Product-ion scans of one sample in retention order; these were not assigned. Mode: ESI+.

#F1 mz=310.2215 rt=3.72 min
# big peaks (> 40 %)
104.078 144.011 147.104 162.020 179.049 293.208 308.224
# mid-size peaks (10–40 %)
93.065 103.073 107.043 109.100 116.023 123.079 139.108 145.088 155.107 160.054 164.075 167.112 171.152 175.108 178.948 186.006 190.133 191.153 211.068 211.169 220.165 225.086 235.164 257.180 275.211 286.223 291.223 292.238 300.207

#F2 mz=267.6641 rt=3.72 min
# big peaks (> 40 %)
101.059 115.056 122.030 127.077 135.105 137.059 137.096 144.013 159.118 162.024 162.113 165.089 167.078 173.101 174.164 183.101 196.010 203.159 216.150 220.094 224.095 228.023 233.155 251.163 266.145
# mid-size peaks (10–40 %)
88.023 111.046 116.015 121.060 136.123 189.096 196.099 210.115 214.138 227.020 251.204

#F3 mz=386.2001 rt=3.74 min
# big peaks (> 40 %)
386.201
# mid-size peaks (10–40 %)
97.066 99.045 105.048 105.070 107.094 122.031 122.097 130.054 133.101 135.075 136.123 137.096 153.101 155.110 163.105 169.121 175.114 179.147 195.066 200.057 207.140 211.153 213.163 221.150 240.072 247.109 249.189 265.183 296.105 334.166 351.253 353.159 353.241 371.178 384.242

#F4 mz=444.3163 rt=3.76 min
# big peaks (> 40 %)
162.022 444.315
# mid-size peaks (10–40 %)
103.076 111.084 131.104 132.106 144.012 147.100 175.134 179.050 183.095 191.134 209.143 211.137 223.071 259.138 265.176 328.229 331.133 426.202 427.288 429.205 442.255
# small peaks (≤ 10 %)
107.084 117.090 159.118 161.104 170.109 190.119 216.145 231.180 235.093 267.185 293.172 297.154 371.193

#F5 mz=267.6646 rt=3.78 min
# big peaks (> 40 %)
116.017 144.012 162.022
# mid-size peaks (10–40 %)
76.037 85.065 99.079 102.091 119.076 144.086 161.094 162.107 171.066 171.139 187.138 189.120 191.112 195.176 202.966 203.130 207.141 209.104 209.124 209.146 213.116 214.161 216.152 217.159 228.126 230.150 233.110 233.152 244.150 255.156 258.166 259.149 260.155

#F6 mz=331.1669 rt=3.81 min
# big peaks (> 40 %)
95.086 139.050 162.022 184.075 209.122 233.143 242.151 271.151
# mid-size peaks (10–40 %)
86.032 97.012 105.070 115.133 121.039 126.096 127.118 133.103 142.110 144.073 144.099 162.114 165.038 165.089 172.111 179.048 189.097 198.118 201.097 202.161 212.137 223.122 223.940 279.152 285.160 295.188 314.224 329.142

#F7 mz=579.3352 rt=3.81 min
# big peaks (> 40 %)
579.335
# small peaks (≤ 10 %)
104.110 161.061 179.060 181.056 181.085 184.072 186.080 188.054 189.083 195.046 223.172 231.189 233.112 236.157 267.090 281.168 289.138 299.111 309.042 309.164 321.142 332.228 337.172 338.120 358.696 365.094 368.680 376.667 377.167 459.248 488.238 505.260 517.299 531.740 563.259

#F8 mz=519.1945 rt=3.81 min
# big peaks (> 40 %)
519.195
# mid-size peaks (10–40 %)
154.119 157.097 184.072 186.006 221.171 234.175 238.089 252.171 258.154 301.132 307.176 357.701 364.220 381.088 447.178 482.207 487.249 490.141 494.201 517.255
# small peaks (≤ 10 %)
120.080 139.076 161.058 162.024 176.116 193.118 199.170 209.117 215.124 241.082 263.073 291.133 449.160 499.221 517.169

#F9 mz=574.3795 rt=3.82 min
# big peaks (> 40 %)
574.378
# mid-size peaks (10–40 %)
85.012 89.060 97.071 99.043 100.951 103.075 103.093 104.106 106.048 107.090 117.088 125.063 147.083 173.112 185.070 191.054 191.128 193.082 215.115 231.128 247.133 262.192 273.152 279.135 368.688 374.145 385.188 423.181 425.274 427.180 445.201 448.152 530.923 531.230 554.340

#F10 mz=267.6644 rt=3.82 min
# big peaks (> 40 %)
76.040 99.045 101.060 105.070 123.082 129.088 144.008 159.033 162.021 162.096 183.098 185.084 189.129 190.070 195.094 195.116 203.147 207.138 209.039 209.123 231.067 232.140 233.073 233.152 235.084 249.116 249.144 251.031 251.119 251.160 251.182 256.130 261.187 266.118
# mid-size peaks (10–40 %)
93.069

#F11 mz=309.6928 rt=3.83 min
# big peaks (> 40 %)
116.017 125.095 127.110 162.022 179.049 193.158 211.168 275.196 293.213
# mid-size peaks (10–40 %)
85.029 95.082 99.084 100.090 119.087 125.061 129.086 143.991 144.013 147.119 148.126 163.150 167.084 167.106 169.121 176.156 181.042 181.155 213.919 224.140 248.127 251.207 261.119 291.156 294.216 300.245 308.154

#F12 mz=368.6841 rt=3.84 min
# big peaks (> 40 %)
104.107 184.074
# mid-size peaks (10–40 %)
91.042 97.063 97.089 116.015 125.001 127.075 131.084 133.098 147.083 159.113 162.025 163.105 169.106 179.052 181.093 183.956 185.076 187.157 193.163 199.092 201.038 207.081 256.095 258.108 280.140 282.158 284.207 303.164 312.095 313.141 327.108 335.183 360.179 368.684

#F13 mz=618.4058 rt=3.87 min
# big peaks (> 40 %)
618.405
# mid-size peaks (10–40 %)
95.086 104.072 104.113 107.037 171.106 173.129 175.148 183.066 184.076 185.082 249.129 249.192 253.143 254.183 261.101 265.116 279.116 291.082 294.190 296.095 321.114 339.198 351.217 351.973 352.287 354.203 357.692 375.256 376.669 377.222 402.279 454.116 475.722 523.220 616.327

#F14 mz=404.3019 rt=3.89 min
# big peaks (> 40 %)
125.061 125.096 137.063 175.085 183.044 183.099 189.107 203.068 227.123 243.128 245.138 323.190 369.185 387.199 388.197 404.298
# mid-size peaks (10–40 %)
112.053 124.085 141.089 143.073 158.110 161.064 169.089 171.102 177.083 184.072 199.092 215.121 244.134 280.151 293.169 300.159 335.157 368.237 388.221 402.230

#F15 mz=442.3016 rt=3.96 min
# big peaks (> 40 %)
442.302
# mid-size peaks (10–40 %)
88.035 95.086 103.076 104.090 117.069 127.067 132.078 133.097 147.094 151.081 154.092 162.021 163.079 181.091 226.166 231.174 243.068 243.130 249.182 251.198 267.198 274.131 284.156 303.175 329.117 330.116 331.116 338.179 407.106 408.220 425.294 440.308
# small peaks (≤ 10 %)
93.091 121.100 179.049

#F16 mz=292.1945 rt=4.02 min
# big peaks (> 40 %)
171.172 275.165 292.195
# mid-size peaks (10–40 %)
83.102 93.070 97.096 109.986 123.126 125.098 129.056 149.100 149.134 160.064 168.107 169.107 171.193 173.193 181.123 183.103 187.171 199.125 211.123 217.144 227.134 229.158 233.165 234.080 245.137 246.161 251.087 251.113 251.166 270.090 273.126 273.162 276.172

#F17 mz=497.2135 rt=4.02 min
# big peaks (> 40 %)
155.070 261.108 262.111 281.110 497.218
# mid-size peaks (10–40 %)
93.069 107.076 108.094 118.090 131.082 133.112 155.050 161.137 172.120 173.080 184.075 185.079 194.160 199.101 201.109 217.108 227.167 262.137 273.179 279.129 282.111 290.145 323.170 377.212 405.223 460.230 479.241 479.299 480.341 495.262 495.291

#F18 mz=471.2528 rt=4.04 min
# big peaks (> 40 %)
103.076 133.087 147.100 371.215 471.254
# mid-size peaks (10–40 %)
99.081 103.123 122.086 160.085 161.117 169.116 173.130 177.117 179.049 181.045 195.117 202.107 211.093 211.115 221.118 221.138 235.156 245.103 253.191 261.108 265.161 275.199 313.170 328.208 331.196 332.185 353.215 357.149 372.222 430.269 445.158

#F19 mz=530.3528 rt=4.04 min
# big peaks (> 40 %)
530.354
# mid-size peaks (10–40 %)
103.077 184.076
# small peaks (≤ 10 %)
76.992 104.104 107.088 117.091 123.118 129.095 131.114 133.086 147.100 147.120 159.078 161.117 161.137 163.110 167.108 183.107 188.112 195.136 202.110 209.155 241.144 245.197 279.169 291.159 293.118 295.136 371.208 371.241 419.185 507.492 512.367 515.179 528.315

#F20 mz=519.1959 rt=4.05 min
# big peaks (> 40 %)
517.293 519.195
# mid-size peaks (10–40 %)
95.088 119.129 122.083 125.074 137.129 161.135 165.056 165.130 173.096 173.120 184.080 188.101 213.087 217.071 235.161 237.113 245.144 247.054 261.112 273.179 279.126 280.225 290.173 303.220 315.165 333.133 335.191 339.257 343.226 388.224 390.233 463.307 466.210 498.693

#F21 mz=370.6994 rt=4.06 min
# big peaks (> 40 %)
184.073 253.195 271.207
# mid-size peaks (10–40 %)
85.028 104.107 105.113 133.099 135.082 143.084 157.105 159.114 161.135 162.022 163.026 177.035 179.049 185.072 185.132 197.132 211.152 213.164 214.167 229.168 250.133 254.200 255.201 258.110 272.209 279.209 351.164 353.169 369.132 370.697
# small peaks (≤ 10 %)
97.087 145.102 253.074

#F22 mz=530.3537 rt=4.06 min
# big peaks (> 40 %)
530.355
# mid-size peaks (10–40 %)
103.077 141.058 409.098 411.276 429.139
# small peaks (≤ 10 %)
104.082 104.107 147.103 155.102 165.087 167.104 171.116 173.125 175.035 191.140 207.069 213.102 217.127 229.156 230.197 253.061 271.204 290.146 309.257 316.191 330.232 341.163 345.214 362.235 377.219 399.173 476.287 511.290 512.259 523.266

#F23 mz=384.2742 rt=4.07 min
# big peaks (> 40 %)
384.277
# mid-size peaks (10–40 %)
83.086 88.040 103.077 141.091 147.120 149.098 155.068 161.124 162.026 163.028 163.150 175.069 184.076 189.160 195.099 202.071 202.150 214.084 236.084 238.188 249.151 253.194 289.217 292.678 293.174 293.682 307.148 319.201 342.289 351.210 357.135 374.188 380.183 382.262 382.692

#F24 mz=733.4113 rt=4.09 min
# big peaks (> 40 %)
301.213
# mid-size peaks (10–40 %)
130.050 302.219 304.195
# small peaks (≤ 10 %)
95.080 101.067 109.103 122.083 129.055 147.076 148.081 155.090 163.067 165.166 183.179 203.182 215.096 236.072 236.099 244.072 255.121 255.217 263.068 282.085 283.152 284.184 299.202 300.197 302.171 327.192 415.097 433.205 493.181 499.245 518.176 714.361

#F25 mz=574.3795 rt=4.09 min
# big peaks (> 40 %)
574.379
# mid-size peaks (10–40 %)
103.075
# small peaks (≤ 10 %)
113.057 133.083 158.085 161.122 164.070 175.100 191.137 200.085 207.138 235.152 236.081 243.146 249.054 275.128 297.203 301.155 323.220 338.055 353.215 354.237 391.173 404.211 421.275 430.239 438.267 450.720 501.222 501.282 518.312 523.248 529.164 532.210 537.349 572.687

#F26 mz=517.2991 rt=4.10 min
# big peaks (> 40 %)
89.058 103.077 107.090 133.087 147.101 177.114 517.306
# mid-size peaks (10–40 %)
84.083 99.051 116.018 134.090 145.062 147.080 157.100 163.148 165.120 199.146 239.246 251.082 253.162 261.085 265.168 283.181 287.141 299.201 339.304 371.224 429.271 434.216 465.295 486.266 500.287 501.267 514.330 515.275 515.342

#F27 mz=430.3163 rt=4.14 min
# big peaks (> 40 %)
430.317
# mid-size peaks (10–40 %)
95.088 121.104 123.081 155.045 155.069 173.082 217.106 227.127 243.122 243.205 255.219 389.189 413.218 428.234 428.297
# small peaks (≤ 10 %)
111.101 113.044 116.993 135.077 137.106 145.050 150.133 159.117 189.113 205.111 208.151 221.157 245.150 248.197 281.196 289.119 385.232 395.252 414.248 427.229

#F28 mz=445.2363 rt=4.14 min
# big peaks (> 40 %)
445.236
# mid-size peaks (10–40 %)
162.024 203.180 249.187 427.220 428.212 429.278
# small peaks (≤ 10 %)
91.054 99.082 107.084 127.858 133.102 135.079 150.099 156.968 160.123 171.116 179.113 187.147 189.100 193.030 197.113 207.173 211.138 221.192 275.125 285.130 327.177 366.219 371.228 407.247 413.180 413.227 428.170 430.311 442.327

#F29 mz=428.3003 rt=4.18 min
# big peaks (> 40 %)
428.301
# small peaks (≤ 10 %)
85.020 87.047 97.063 99.080 117.072 119.083 123.120 125.061 129.085 133.096 144.103 145.051 156.093 161.140 163.151 175.110 181.109 183.104 189.163 190.162 203.177 207.175 214.175 215.142 225.180 249.182 267.198 269.204 275.151 377.238 395.254 411.268 412.282 413.286 426.283

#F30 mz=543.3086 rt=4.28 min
# big peaks (> 40 %)
543.311
# mid-size peaks (10–40 %)
95.086 99.083 104.108 124.998 137.059 137.096 139.073 141.091 143.071 149.098 157.102 163.110 172.122 173.127 198.146 207.149 213.163 223.088 253.194 265.140 267.126 287.161 291.164 293.223 331.220 351.125 365.270 387.208 397.305 414.318 428.247 433.215 443.258 529.295 541.339

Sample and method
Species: Homo sapiens
Mass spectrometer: maXis
Sample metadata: material: skin swab, armpit; method: reverse phase C18, positive ESI, Maxis Impact II; clinical group: healthy; time: Week 10
Project: Lululemon clothes study
